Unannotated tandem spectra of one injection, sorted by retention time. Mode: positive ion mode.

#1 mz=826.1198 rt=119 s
188.0711 31
189.0760 3
205.0973 11
206.1003 4
622.0297 100
623.0332 9

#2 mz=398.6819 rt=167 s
86.0982 20
120.0828 21
240.1095 9
262.1278 8
271.1294 9
275.1277 8
284.1327 7
285.1296 17
298.1446 9
317.1337 12
318.1560 7
326.1453 100
327.1475 21
342.1398 7
349.1479 47
349.6525 15
389.6772 12
398.6808 12

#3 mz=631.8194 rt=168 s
116.0690 6
120.0805 6
155.0827 7
213.0882 8
230.1147 100
231.1180 11
233.1287 17
261.1246 18
337.2237 18
338.2262 6
341.1514 9
343.1690 6
365.2196 12
371.1615 12
376.1875 17
399.2060 6
609.3419 11
615.2864 7

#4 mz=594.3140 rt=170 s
86.0977 10
101.0720 6
120.0813 5
129.1038 5
229.1540 6
245.1141 100
246.1160 10
279.1722 7
307.1681 8
314.1877 4
317.1439 10
342.1832 14
343.1842 9
355.1652 5
455.2654 18
472.2936 6
583.3250 28
584.3260 8

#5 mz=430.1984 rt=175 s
86.0958 15
205.0992 5
215.1416 6
261.1303 5
270.1327 9
287.1620 9
310.1615 46
310.6639 18
316.1397 10
330.1391 8
366.1759 8
380.6638 100
381.1649 38
381.6687 6
383.2060 6
407.1931 8
423.1890 9
430.1980 46

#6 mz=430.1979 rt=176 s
197.1276 8
199.1832 7
215.1404 11
216.1458 8
261.1253 12
287.1582 12
310.1609 58
316.1422 20
325.1441 13
330.1406 14
371.6593 12
380.6642 100
381.1634 50
382.6683 8
407.1934 11
407.6952 9
423.1873 8
430.1969 43

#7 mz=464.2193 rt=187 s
86.0970 13
120.0788 4
136.0743 9
277.1120 3
317.1494 3
333.1492 3
358.1452 7
359.1527 6
360.1471 3
391.6900 5
407.1887 4
407.6778 100
408.1772 45
408.6788 17
414.6838 5
415.1797 5
464.2165 30

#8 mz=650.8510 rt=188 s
120.0824 6
155.0816 7
173.1281 9
201.1242 27
213.0933 8
230.1141 100
231.1161 10
244.1299 6
245.1311 6
252.1338 7
300.1924 25
337.2243 27
365.2184 18
366.2234 6
463.2564 11
594.3170 15
609.3403 11
610.3362 6

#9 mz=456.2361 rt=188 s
86.0983 3
118.9913 4
120.0818 8
136.0767 100
137.0827 9
183.1196 4
186.1366 3
218.1395 3
219.1526 4
229.1547 17
235.1450 17
236.1355 5
262.1266 4
292.1306 8
325.1844 3
365.1924 4
439.1965 4
439.2463 3

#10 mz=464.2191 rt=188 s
86.0976 14
116.0754 11
127.0903 7
129.0998 5
136.0762 16
207.0428 4
275.0611 4
358.1438 13
359.1618 5
399.1764 5
407.6746 100
408.1744 39
408.6757 23
409.6758 4
414.6813 5
421.1840 4
441.2118 5
464.2173 24

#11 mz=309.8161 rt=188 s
84.9590 20
86.0988 49
91.0551 26
119.0509 42
126.0559 19
136.0752 100
149.0140 71
164.0672 28
188.0782 23
219.0810 34
225.9279 22
237.0869 38
240.1099 30
251.9526 35
255.9578 37
261.9973 20
305.1250 37

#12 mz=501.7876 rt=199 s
86.0973 29
120.0795 22
136.0748 16
155.0806 34
185.1660 59
186.1663 11
211.1432 9
213.1598 33
217.1347 24
229.1548 100
230.1538 12
245.1299 20
261.1252 27
268.1678 8
286.1799 12
383.2316 30
384.2332 8
399.2047 19

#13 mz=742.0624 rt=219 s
84.0423 15
86.0969 45
155.1197 26
171.0750 21
183.1144 27
200.1396 100
201.1433 17
227.1035 17
228.1348 46
325.1922 16
344.1785 15
490.7086 19
666.0189 60
666.3619 70
666.6906 17
669.0416 16
692.3745 15
700.3884 15

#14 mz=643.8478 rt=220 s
199.1072 13
227.1048 36
229.1187 11
241.1567 13
314.1877 8
325.1789 14
326.1728 11
342.1831 33
344.1817 100
345.1876 22
408.2277 10
422.2298 8
427.2673 11
455.2681 48
472.2870 13
555.3262 13
583.3204 64
584.3298 25

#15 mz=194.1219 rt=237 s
77.0396 6
81.0714 8
84.9594 6
99.0252 6
105.0733 12
107.0493 50
108.0538 6
116.9646 6
117.0201 7
124.0877 7
124.1143 7
134.9244 7
135.0449 100
136.0507 8
150.0579 5
161.9965 7
164.9843 6
173.9543 6

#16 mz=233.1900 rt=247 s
82.9782 10
88.9932 9
109.1021 10
112.9904 9
130.9275 12
133.0671 15
134.1045 19
136.9177 9
139.0349 10
149.0706 9
173.0140 17
176.0213 9
178.9084 9
186.1005 9
187.1147 14
192.8839 11
217.1609 63
233.1909 100

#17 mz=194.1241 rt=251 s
102.9478 10
107.0497 97
108.0542 7
123.9658 8
125.9582 7
127.1247 6
133.0283 7
135.0448 100
136.0163 7
136.0457 16
139.1266 6
140.9517 9
146.9745 8
149.0150 8
154.0766 7
158.9419 12
162.0412 7
169.1401 7

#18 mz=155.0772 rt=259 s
76.9272 9
82.0660 23
85.0352 10
112.9235 9
128.0867 10
131.0138 5
153.1401 100

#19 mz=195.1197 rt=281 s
98.0620 12
107.0498 100
108.0537 24
121.9946 8
126.0443 10
128.9660 9
135.0458 79
136.0526 17
136.1005 10
137.0648 10
140.9426 12
152.1085 10
154.0749 10
161.0216 11
172.9816 8
176.9505 5
179.9972 7
195.1168 12

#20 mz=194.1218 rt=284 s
82.9319 6
84.9597 5
86.9888 8
107.0492 63
121.0764 6
132.9032 8
135.0458 100
136.0478 8
142.9191 5
145.0214 8
148.1128 6
150.0725 7
151.1219 10
178.9237 9
183.0676 10
190.9460 7
192.1406 7

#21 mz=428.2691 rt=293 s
147.1166 3
159.1178 4
213.1654 5
245.1548 5
337.2538 3
355.2638 100
356.2683 26
357.2695 4
411.2196 4

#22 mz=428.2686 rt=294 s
147.1195 4
199.1485 3
213.1646 5
227.1448 4
227.1808 4
245.1557 7
337.2518 7
355.2636 100
356.2674 29
357.2707 5
373.2745 8
411.2228 6

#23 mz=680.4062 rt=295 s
337.2544 11
355.2624 100
356.2714 28
373.2743 35
374.2753 12
419.2628 7
428.2666 7
431.2801 6
437.2764 22
437.7726 7
447.2416 8
465.2530 22
466.2552 6
623.9106 6
632.4047 12
632.9218 15
651.3807 15
652.3970 7

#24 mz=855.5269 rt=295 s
155.0842 6
201.1193 6
323.1446 6
355.2659 10
409.1931 6
431.2759 16
447.2485 22
448.2441 10
451.2393 9
453.2566 32
465.2500 71
466.2584 25
467.2621 7
483.2659 31
484.2612 9
597.8489 8
652.4149 6
855.5250 100

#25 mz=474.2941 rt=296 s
95.0614 7
213.1679 11
315.1725 8
355.2612 100
356.2679 18
410.2620 7
417.2430 12
428.2642 8
429.2431 8
431.2787 81
432.2793 41
435.2551 10
437.2428 7
447.2404 51
448.2513 10
449.2910 7
465.2539 51
466.2533 25

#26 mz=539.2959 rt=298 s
87.0981 16
135.0301 7
326.0906 7
340.0556 11
355.2656 13
366.1680 8
418.4438 12
426.0264 7
429.0969 10
429.1871 9
429.2448 19
447.2459 43
456.2430 13
465.2490 100
466.2433 7
467.2701 11
483.2534 8
494.2442 10

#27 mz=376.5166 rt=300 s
85.0646 14
119.0880 16
131.0834 22
134.1057 18
161.1320 32
172.1233 30
173.1291 15
185.1339 18
199.1476 20
200.1508 26
202.0968 13
209.1306 15
210.1380 27
214.1656 42
239.1834 17
255.2121 23
356.2677 100
357.2758 16

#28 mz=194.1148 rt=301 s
84.9585 6
107.0500 66
108.9619 4
116.9625 5
117.9987 4
133.0680 5
135.0433 100
136.0501 5
137.0461 5
152.9613 4
163.0206 5
185.0282 6
194.1149 15

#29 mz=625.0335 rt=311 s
455.9915 4
475.9962 3
477.9946 5
540.0063 17
558.0158 5
622.0286 100
623.0318 19

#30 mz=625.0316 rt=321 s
475.9942 4
477.9862 4
540.0060 14
558.0121 4
622.0292 100
623.0281 17

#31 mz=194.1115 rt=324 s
79.0519 10
82.9310 10
86.0582 6
107.0508 44
109.9244 7
109.9950 9
113.0097 7
117.9136 10
134.9698 5
135.0451 100
136.0480 14
136.9267 10
152.0752 12
154.0719 9
164.0721 12
176.1105 10

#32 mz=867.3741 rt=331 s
164.9296 4
241.1407 3
272.1153 3
294.1079 3
327.0973 5
413.1783 3
438.2131 4
453.1655 100
454.1713 33
455.1776 11
466.2305 4
542.8621 4
571.7265 4
578.1060 3
582.8174 3
644.8038 4
777.1429 3
782.5403 4

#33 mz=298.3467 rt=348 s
90.9775 7
116.1122 7
136.0749 7
158.9296 10
164.9211 5
166.9949 5
176.9413 9
186.2216 42
187.2312 7
194.9491 5
212.2408 11
216.0600 9
220.9274 6
254.2047 6
256.9596 5
260.1419 6
278.9823 6
298.3494 100

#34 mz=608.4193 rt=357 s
195.1364 4
339.2687 6
357.2791 100
358.2819 27
359.2855 6
394.2624 4
403.2683 5
412.2755 4
431.2463 11
432.2481 5
449.2589 21
450.2600 7
467.2673 15
608.4194 3

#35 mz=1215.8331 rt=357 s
431.2575 4
437.2652 7
823.5392 100
824.5425 49
825.5441 13
829.5555 13
830.5618 4

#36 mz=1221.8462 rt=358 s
437.2652 66
438.2700 16
823.5303 6
824.5364 22
825.5464 31
826.5444 7
827.5384 5
829.5555 100
830.5587 50
831.5651 20
832.5646 3

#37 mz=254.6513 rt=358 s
93.0714 19
107.0879 20
121.0975 11
130.0486 20
141.0577 14
161.0762 23
170.0761 13
173.0856 14
177.0844 19
178.0998 13
180.0959 16
190.0908 13
197.1020 15
207.1246 25
216.1236 27
225.1335 100
231.0863 12
234.1367 19

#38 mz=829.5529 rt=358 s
136.0766 3
357.2862 3
415.2812 5
435.2065 4
437.2020 9
437.2623 100
438.1925 6
438.2650 32
442.3270 3
455.2805 3
635.3647 7
757.5245 6
825.5541 5
829.5530 21

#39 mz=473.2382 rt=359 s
80.9487 51
82.9449 36
140.0681 17
242.0763 8
337.2858 12
343.1177 15
348.9695 8
413.2363 19
414.2378 14
415.2831 100
431.2478 58
432.2382 15
433.2450 9
433.2929 12
434.2913 18
437.2641 37
439.4383 10
467.2645 10

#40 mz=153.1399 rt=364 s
76.9247 8
109.0651 6
125.1059 12
151.0248 4
153.1385 100

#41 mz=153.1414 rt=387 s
83.0712 6
96.0838 19
96.1317 7
125.1055 9
153.1399 100

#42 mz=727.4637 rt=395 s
158.9630 9
187.0863 9
200.9560 13
216.9497 10
226.9528 7
252.7800 7
261.0258 7
302.8627 9
320.8675 12
358.9595 7
399.2809 7
440.3882 8
451.1590 8
455.2292 7
500.1603 7
546.9197 8
690.7487 8
727.4578 100

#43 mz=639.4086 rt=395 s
157.0969 5
158.9737 5
159.9642 10
185.0739 5
200.9547 11
264.9310 7
279.1140 5
310.9301 4
351.2877 5
365.0035 4
377.0699 7
411.2810 5
450.2421 7
464.8709 4
513.2695 6
636.4163 7
637.3635 4
639.4054 100

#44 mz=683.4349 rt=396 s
128.9541 10
167.0581 7
184.8860 7
200.9564 5
218.9209 6
341.0079 5
352.8465 5
353.2104 5
355.0790 7
393.1939 6
411.7945 6
419.2318 6
449.1704 5
482.9710 5
487.2592 6
524.8218 5
641.0154 5
683.4355 100

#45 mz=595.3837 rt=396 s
86.0979 5
128.9526 6
151.1466 5
174.9513 6
184.8890 7
187.0749 4
252.8782 18
265.0085 5
287.1536 6
294.1795 5
312.3246 7
348.1620 6
348.7932 6
359.1338 5
390.7906 7
433.3025 7
521.2289 6
595.3845 100

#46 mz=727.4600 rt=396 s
87.0824 8
184.8930 25
186.0861 9
200.9535 14
226.9540 20
264.9387 12
267.0952 9
343.2130 9
353.0428 8
357.2875 10
406.7385 8
415.1808 8
453.2642 10
461.2175 10
550.9716 9
685.4357 9
724.2294 10
727.4591 100

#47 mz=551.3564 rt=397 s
90.9769 8
113.0018 4
184.8877 4
188.0664 5
193.1719 4
240.9254 4
270.2463 5
311.2948 4
345.2167 5
345.2495 4
389.2231 9
425.2131 5
437.2521 5
465.2465 4
487.2902 7
508.2687 5
528.4830 5
551.3557 100

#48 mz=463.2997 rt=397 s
99.0398 9
121.0319 11
122.1006 11
125.0212 8
186.0864 9
201.0944 10
209.0811 9
225.0393 9
280.8743 11
283.0570 14
287.0247 9
329.2137 10
340.0866 10
375.2277 9
407.1663 11
445.3324 8
461.2876 8
463.3029 100

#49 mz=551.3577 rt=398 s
81.0679 7
148.9524 11
158.9659 7
174.9475 7
181.0761 7
208.0059 10
282.1584 9
301.8687 10
305.1436 9
336.9192 9
344.9441 8
346.8138 7
380.8335 7
383.0231 9
383.2230 7
465.2555 14
516.2950 8
551.3551 100

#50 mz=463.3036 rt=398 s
90.9758 18
128.9542 8
171.0631 7
173.0452 8
191.0301 6
201.0690 7
223.0714 7
238.9485 7
278.1212 7
305.0229 8
337.1011 7
337.1630 19
377.2085 10
392.2750 9
403.1927 9
403.2941 7
406.2797 7
463.3048 100

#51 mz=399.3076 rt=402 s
151.0425 8
164.9236 4
235.1256 5
302.1783 7
363.1078 6
397.2284 10
397.3829 4
399.3096 100

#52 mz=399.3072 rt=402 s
81.0682 6
95.0876 7
184.8940 10
200.9755 4
331.2023 9
358.1270 5
382.4073 6
399.3081 100

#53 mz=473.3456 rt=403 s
132.9859 7
135.0022 6
191.0311 5
200.9543 31
201.0724 6
213.0525 7
213.9709 7
226.9464 5
252.8772 5
268.9602 7
339.1536 6
351.1990 7
406.2050 7
407.2196 6
430.1985 6
459.3140 7
473.3444 100

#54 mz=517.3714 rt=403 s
110.1043 6
128.9556 10
139.1078 7
184.8884 4
186.9953 6
199.9524 5
256.2683 7
281.0885 7
283.2574 5
284.2661 5
285.2628 6
312.8400 5
358.8372 8
380.9715 7
459.3105 5
514.5222 5
515.3257 9
517.3722 100

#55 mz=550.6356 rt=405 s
84.0612 9
107.0467 9
123.0417 15
162.1334 8
188.0681 13
206.8973 10
219.1771 12
226.1498 6
237.1584 12
247.7386 6
283.2625 7
287.0790 7
291.1885 9
298.3469 10
436.9962 8
451.1082 7
548.3733 7
550.6288 100

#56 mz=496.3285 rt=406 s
80.9475 10
83.0613 15
90.9769 61
91.9825 13
124.0848 11
158.9639 89
184.8859 9
186.8919 28
226.9517 100
265.1783 11
267.1122 9
295.2422 10
349.2458 10
452.0865 12
455.2469 16
455.3030 12
490.9710 18
496.3332 71

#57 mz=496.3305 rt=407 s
84.0574 10
90.9765 60
158.9658 100
184.8892 20
186.8925 7
192.9656 9
194.9821 8
199.9171 10
220.9170 8
226.0844 9
226.8799 14
226.9528 63
257.1419 9
307.1151 9
362.8303 8
404.7348 8
494.2021 8
496.3261 44

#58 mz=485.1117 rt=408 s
80.9494 18
128.9587 9
184.8852 13
185.8906 14
217.0842 8
221.0152 8
226.9433 9
256.2681 8
275.2841 8
281.0470 9
282.9787 12
283.2683 26
284.2740 8
311.1843 8
425.1751 10
438.2870 13
483.2734 12
485.1168 100

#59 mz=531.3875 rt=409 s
128.9493 8
133.9832 6
136.0690 5
158.9615 9
200.9565 19
245.1073 6
267.1253 7
277.0207 8
283.2669 26
329.0955 8
389.3128 6
524.3221 3
529.3417 6
529.5486 5
531.3852 100

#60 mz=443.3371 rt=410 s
83.0607 8
101.9391 8
128.9556 7
171.0140 10
174.9383 10
203.0304 5
252.8691 8
262.8665 13
302.8568 7
307.1218 5
344.8854 8
359.0154 6
377.2536 20
403.9723 7
432.1831 11
441.1459 6
441.2282 5
443.3308 100

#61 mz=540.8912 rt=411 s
90.9770 13
123.1131 6
158.9644 9
184.8907 7
200.9534 100
201.9591 7
256.2674 31
257.2708 6
274.2756 5
283.2661 11
284.2693 8
284.2988 17
284.8933 7
285.3017 8
294.8629 10
311.2978 15
338.3390 5
537.6301 5

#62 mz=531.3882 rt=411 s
90.9778 18
95.0869 6
135.0028 8
158.9635 6
184.8952 7
189.9906 5
193.9238 7
200.9550 33
201.9576 7
226.9565 15
283.2616 5
311.2936 5
312.2931 8
331.1482 5
433.2091 4
445.3304 5
529.3072 5
531.3860 100

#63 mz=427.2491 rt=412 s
90.9782 74
110.0783 9
132.9870 9
158.9656 100
161.0909 11
164.1534 10
177.0529 10
184.8893 9
189.0161 12
200.9724 13
222.9766 10
226.9618 22
254.2502 12
292.1644 12
301.1357 9
361.2681 10
387.1432 9
427.2536 38

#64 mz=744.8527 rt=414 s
83.0624 18
158.9629 6
190.9323 7
200.9525 100
226.9522 21
264.9333 8
336.9222 28
337.9295 8
404.9245 23
416.0479 11
438.9576 6
441.2915 8
472.9156 7
498.8447 7
567.0844 6
597.1762 7
607.3586 8
706.0560 6

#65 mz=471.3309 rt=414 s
90.9800 15
132.9670 8
163.1501 5
170.0198 7
200.9533 58
226.9528 6
232.9331 11
266.8605 6
296.9341 8
452.1604 5
469.2666 8
469.3118 7
471.3285 100

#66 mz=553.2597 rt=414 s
121.0970 6
127.1492 5
200.9549 5
226.9495 6
268.2581 6
283.2721 5
299.3542 6
347.1780 5
355.2926 5
368.1773 5
378.2613 6
437.2705 5
550.3691 7
550.6279 83
551.3504 7
551.3863 5
551.6334 44
553.2540 100

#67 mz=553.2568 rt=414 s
80.9515 3
82.0720 3
90.9805 5
125.0724 3
128.9549 4
158.9618 3
200.9543 5
201.9591 3
221.1547 3
226.9537 10
283.2645 4
288.1686 3
298.3474 4
419.1867 6
437.2762 3
550.6292 70
551.6290 25
553.2571 100

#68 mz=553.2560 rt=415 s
80.9491 7
97.0659 4
135.1247 3
156.0754 4
175.1474 3
185.8937 4
226.9514 10
298.3494 6
347.2573 4
419.1805 7
421.1774 4
437.2798 4
550.6282 54
550.6850 4
551.3120 3
551.3412 5
551.6345 38
553.2557 100

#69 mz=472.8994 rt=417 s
80.9477 9
119.0855 7
132.9900 11
139.0981 8
200.9536 70
201.9558 18
202.9958 9
204.9959 9
209.0753 7
241.2342 8
262.2043 8
271.1870 9
281.1751 6
316.9463 7
369.1164 7
415.2826 7
456.3311 8
471.3295 100

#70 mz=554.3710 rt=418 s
158.9646 21
189.0660 7
200.9550 13
216.9208 12
244.1059 6
252.8747 7
256.2750 7
284.8442 8
356.0631 8
373.9048 8
397.2806 6
441.3289 6
489.2487 7
538.9887 12
550.6328 16
551.6364 54
552.6393 27
554.3781 100

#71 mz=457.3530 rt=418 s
92.9798 11
179.0654 5
182.9006 11
184.8919 16
185.8916 7
200.1991 9
203.9059 7
203.9832 4
283.2588 9
322.9321 8
337.1450 11
345.8191 7
438.2206 8
455.3211 7
457.3526 100

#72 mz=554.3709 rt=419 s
90.9753 17
135.1182 8
165.0526 10
179.0721 9
180.0088 8
216.9230 26
226.9512 21
249.1511 10
283.2635 17
293.2039 8
394.1828 7
486.9806 10
551.2839 12
551.3586 10
551.6311 73
551.7369 10
552.6387 16
554.3755 100

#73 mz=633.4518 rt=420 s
90.9768 30
106.9655 6
121.0648 6
138.0260 6
158.9644 40
159.9645 6
216.1022 7
223.0963 8
226.9540 80
227.9564 13
252.8741 5
294.8674 22
362.8616 14
403.1803 7
474.1862 7
569.4403 8
630.3087 6
633.4511 100

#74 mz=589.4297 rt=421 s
104.0093 7
184.8875 13
193.0432 10
203.0797 8
226.9617 11
252.8705 13
310.8313 7
320.8636 9
329.2091 9
385.1806 7
454.2675 9
457.3423 11
523.2576 11
550.2800 7
557.5052 8
587.4320 11
587.5468 81
589.4242 100

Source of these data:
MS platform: maXis
This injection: run type: medium control; extract: methanol; method: polar C18 reverse phase, positive ESI, maXis Q-ToF; time: 72 h anaerobic incubation
Study: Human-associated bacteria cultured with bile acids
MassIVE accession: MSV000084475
